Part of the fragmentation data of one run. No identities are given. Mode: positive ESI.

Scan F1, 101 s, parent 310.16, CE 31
116.12 | 8; 126.12 | 15; 195.14 | 29; 213.11 | 100

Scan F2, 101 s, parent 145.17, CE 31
85.13 | 100; 86.13 | 6; 103.16 | 6; 127.08 | 47

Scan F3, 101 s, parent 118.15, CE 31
72.12 | 100

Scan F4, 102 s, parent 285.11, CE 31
153.19 | 100

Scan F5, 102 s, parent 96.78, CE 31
55.34 | 8; 69.23 | 100; 79.16 | 49; 80.18 | 7; 82.09 | 6; 88.24 | 7; 97.06 | 9

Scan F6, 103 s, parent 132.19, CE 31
86.13 | 100

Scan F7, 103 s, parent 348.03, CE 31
267.11 | 5; 285.06 | 47; 302.15 | 25; 313.05 | 28; 329.17 | 18; 330.13 | 100; 331.03 | 82

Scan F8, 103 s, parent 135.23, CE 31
89.14 | 100

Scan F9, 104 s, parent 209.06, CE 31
192.10 | 100

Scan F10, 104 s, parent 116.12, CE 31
70.10 | 100; 84.08 | 13; 87.07 | 16; 88.15 | 5; 97.06 | 6

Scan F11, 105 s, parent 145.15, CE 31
85.12 | 100; 86.13 | 7; 99.15 | 4; 103.09 | 5; 127.06 | 52

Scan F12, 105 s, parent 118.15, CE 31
72.15 | 100

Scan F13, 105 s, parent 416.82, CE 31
146.17 | 16; 192.15 | 25; 198.16 | 13; 209.20 | 100; 237.12 | 11; 249.08 | 28; 272.16 | 10; 332.29 | 18; 370.08 | 14; 372.20 | 19; 373.27 | 11; 386.13 | 12; 388.32 | 13; 398.13 | 36; 399.30 | 45; 400.21 | 38; 407.09 | 9; 408.14 | 21

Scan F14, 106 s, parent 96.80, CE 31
55.16 | 21; 68.00 | 10; 69.14 | 100; 79.15 | 49

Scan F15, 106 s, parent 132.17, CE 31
86.15 | 100

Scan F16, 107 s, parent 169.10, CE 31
107.16 | 7; 109.19 | 5; 123.15 | 16; 124.18 | 4; 136.97 | 13; 140.11 | 6; 141.14 | 43; 150.25 | 12; 151.12 | 100; 152.16 | 19

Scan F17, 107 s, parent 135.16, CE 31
89.16 | 100

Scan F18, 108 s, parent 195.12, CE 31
70.16 | 10; 89.10 | 34; 133.18 | 31; 135.07 | 5; 137.10 | 6; 138.18 | 7; 149.07 | 28; 150.18 | 6; 151.10 | 13; 152.12 | 8; 154.09 | 18; 162.01 | 11; 163.00 | 7; 166.26 | 6; 176.09 | 9; 177.11 | 46; 178.06 | 100

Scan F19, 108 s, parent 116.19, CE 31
70.09 | 100; 84.09 | 15

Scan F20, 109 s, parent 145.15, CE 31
85.15 | 100; 86.13 | 5; 127.07 | 34

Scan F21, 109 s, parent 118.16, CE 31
72.24 | 100

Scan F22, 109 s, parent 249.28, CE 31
81.17 | 13; 85.10 | 22; 95.07 | 16; 109.20 | 6; 113.10 | 23; 121.18 | 7; 122.22 | 16; 137.14 | 100; 138.26 | 10; 153.14 | 5; 175.11 | 10; 176.13 | 8; 178.17 | 37; 179.23 | 11; 221.20 | 15; 230.14 | 6; 231.12 | 9; 249.25 | 28

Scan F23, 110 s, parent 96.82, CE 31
55.01 | 25; 56.24 | 6; 69.13 | 100; 77.80 | 4; 79.19 | 57; 80.86 | 8

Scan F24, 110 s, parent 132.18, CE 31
86.14 | 100

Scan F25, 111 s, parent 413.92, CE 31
137.07 | 14; 200.16 | 9; 218.04 | 4; 224.07 | 16; 242.00 | 28; 260.01 | 31; 277.88 | 100

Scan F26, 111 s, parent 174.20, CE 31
127.29 | 29; 128.17 | 100

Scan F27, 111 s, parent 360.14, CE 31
198.09 | 100

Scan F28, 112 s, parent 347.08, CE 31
128.21 | 5; 174.27 | 100

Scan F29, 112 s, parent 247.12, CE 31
72.12 | 13; 118.07 | 100; 184.09 | 5; 229.23 | 8; 230.11 | 33

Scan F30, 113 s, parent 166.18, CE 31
120.22 | 100

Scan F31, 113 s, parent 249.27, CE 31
72.12 | 8; 81.11 | 13; 85.16 | 26; 95.09 | 17; 113.15 | 24; 118.09 | 27; 119.12 | 27; 122.21 | 19; 137.16 | 100; 138.23 | 8; 176.21 | 7; 178.12 | 37; 179.19 | 10; 204.00 | 7; 221.17 | 18; 230.07 | 8; 231.14 | 18; 249.20 | 23

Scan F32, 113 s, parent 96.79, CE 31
79.27 | 100

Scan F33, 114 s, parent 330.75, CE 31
120.18 | 8; 166.08 | 100; 283.85 | 5; 313.18 | 5

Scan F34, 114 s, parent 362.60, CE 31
286.00 | 7; 287.03 | 6; 344.09 | 100; 345.17 | 7

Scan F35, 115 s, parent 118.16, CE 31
72.13 | 100

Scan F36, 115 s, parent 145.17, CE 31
85.12 | 100; 86.12 | 6; 103.18 | 5; 127.04 | 46

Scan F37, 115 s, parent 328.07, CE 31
310.16 | 100

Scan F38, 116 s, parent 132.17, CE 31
86.14 | 100

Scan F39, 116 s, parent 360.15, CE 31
198.12 | 100

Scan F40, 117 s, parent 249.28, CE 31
81.19 | 11; 85.10 | 23; 95.16 | 19; 109.23 | 6; 113.18 | 22; 121.05 | 7; 122.22 | 18; 137.15 | 100; 138.24 | 11; 153.08 | 6; 176.13 | 7; 178.14 | 45; 179.19 | 10; 193.25 | 5; 221.21 | 15; 249.23 | 25

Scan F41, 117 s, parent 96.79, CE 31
55.15 | 77; 56.47 | 7; 67.32 | 9; 69.23 | 100; 79.09 | 70; 97.12 | 21

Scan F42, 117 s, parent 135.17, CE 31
89.12 | 100

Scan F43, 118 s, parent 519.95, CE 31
196.11 | 100; 357.98 | 27

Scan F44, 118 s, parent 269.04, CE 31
206.16 | 14; 223.10 | 28; 251.98 | 100

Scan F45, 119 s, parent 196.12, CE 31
89.15 | 9; 121.05 | 77; 133.10 | 10; 140.14 | 5; 164.01 | 36; 168.09 | 100; 169.22 | 9; 177.05 | 4; 181.07 | 13; 196.17 | 5

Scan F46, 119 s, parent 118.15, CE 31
72.12 | 100

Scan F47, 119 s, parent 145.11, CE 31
85.12 | 100; 86.11 | 6; 103.06 | 5; 127.06 | 46

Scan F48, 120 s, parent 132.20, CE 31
86.16 | 100

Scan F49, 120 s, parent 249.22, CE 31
72.13 | 5; 81.20 | 15; 85.16 | 29; 95.16 | 20; 109.19 | 8; 113.10 | 26; 121.18 | 7; 122.18 | 20; 137.14 | 100; 138.25 | 13; 148.22 | 4; 153.15 | 5; 176.19 | 8; 178.18 | 39; 179.21 | 9; 193.19 | 5; 221.24 | 20; 249.22 | 25

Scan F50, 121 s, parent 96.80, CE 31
55.07 | 38; 57.14 | 12; 69.15 | 100; 78.36 | 15; 79.22 | 35; 97.10 | 6

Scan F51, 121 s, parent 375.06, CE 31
340.14 | 64; 357.00 | 15; 358.02 | 100

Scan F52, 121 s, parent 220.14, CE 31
90.16 | 41; 184.09 | 25; 202.09 | 100

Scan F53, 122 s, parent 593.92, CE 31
239.18 | 6; 374.23 | 4; 375.14 | 21; 414.93 | 13; 432.09 | 100

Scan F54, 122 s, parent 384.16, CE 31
252.12 | 100; 253.13 | 5

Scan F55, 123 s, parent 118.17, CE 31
72.12 | 100

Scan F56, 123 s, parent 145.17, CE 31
85.11 | 100; 86.11 | 6; 103.15 | 5; 127.06 | 46

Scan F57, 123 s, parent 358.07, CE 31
196.07 | 100

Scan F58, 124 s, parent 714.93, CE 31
356.23 | 11; 357.32 | 14; 358.15 | 100; 520.11 | 12; 552.92 | 8; 604.27 | 22; 641.90 | 10; 660.17 | 7; 673.38 | 14; 677.46 | 13; 690.20 | 7; 693.02 | 13; 695.65 | 10; 696.55 | 7; 699.66 | 24; 701.10 | 7; 702.21 | 26; 704.36 | 16

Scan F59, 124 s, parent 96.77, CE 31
55.19 | 37; 69.07 | 100; 79.21 | 66

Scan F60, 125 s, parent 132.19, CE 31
86.11 | 100

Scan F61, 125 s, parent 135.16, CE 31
89.13 | 100

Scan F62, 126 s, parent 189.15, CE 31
132.17 | 21; 143.11 | 100; 171.01 | 56

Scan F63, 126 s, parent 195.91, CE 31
58.11 | 6; 70.11 | 10; 133.01 | 4; 137.16 | 6; 138.17 | 5; 154.09 | 10; 163.93 | 100; 177.09 | 7; 178.07 | 10

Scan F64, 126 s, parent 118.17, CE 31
72.12 | 100

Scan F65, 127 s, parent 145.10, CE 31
85.14 | 100; 86.11 | 6; 103.10 | 5; 127.09 | 49

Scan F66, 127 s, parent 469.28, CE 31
157.11 | 76; 158.30 | 8; 185.03 | 100; 186.14 | 9; 256.07 | 15; 280.25 | 5; 419.26 | 4; 423.04 | 9; 441.97 | 7; 448.04 | 8; 450.20 | 15; 451.40 | 27; 454.25 | 9; 456.07 | 11

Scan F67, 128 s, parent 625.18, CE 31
256.11 | 6; 391.12 | 6; 419.08 | 10; 485.82 | 5; 503.52 | 65; 504.40 | 7; 532.16 | 7; 540.38 | 13; 558.08 | 8; 559.37 | 6; 563.95 | 100; 572.03 | 26; 579.42 | 10; 601.69 | 11; 604.51 | 6; 607.61 | 27; 610.03 | 8; 613.46 | 5

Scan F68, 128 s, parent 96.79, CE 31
55.20 | 84; 67.29 | 13; 68.45 | 40; 69.21 | 100; 79.23 | 68

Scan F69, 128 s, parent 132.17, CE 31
86.16 | 100

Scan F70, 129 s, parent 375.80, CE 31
156.08 | 13; 157.12 | 98; 185.03 | 98; 207.11 | 34; 235.04 | 49; 242.11 | 35; 252.64 | 21; 256.10 | 13; 280.23 | 19; 330.88 | 21; 331.94 | 16; 334.94 | 14; 336.46 | 27; 340.16 | 51; 357.20 | 22; 358.11 | 100; 359.20 | 14; 361.46 | 13

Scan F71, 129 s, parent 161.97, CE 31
73.12 | 11; 87.05 | 34; 102.02 | 27; 115.12 | 37; 116.08 | 43; 117.15 | 30; 119.12 | 23; 129.08 | 38; 130.05 | 69; 131.20 | 16; 132.07 | 29; 133.16 | 29; 134.22 | 44; 135.20 | 14; 143.06 | 100; 144.07 | 93; 145.10 | 86; 162.02 | 74

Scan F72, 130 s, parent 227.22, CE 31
100.25 | 6; 129.13 | 5; 209.16 | 100

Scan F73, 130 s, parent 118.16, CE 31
72.12 | 100

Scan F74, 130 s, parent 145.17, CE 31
85.11 | 100; 86.12 | 6; 103.11 | 5; 127.06 | 47

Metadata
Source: Rattus norvegicus
Instrument: Thermo Q Exactive Orbitrap
Method: positive mode, reversed phase C18-PFP
Material: brain tissue
Sample: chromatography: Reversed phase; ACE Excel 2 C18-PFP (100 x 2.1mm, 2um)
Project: Cocaine administration and withdrawal
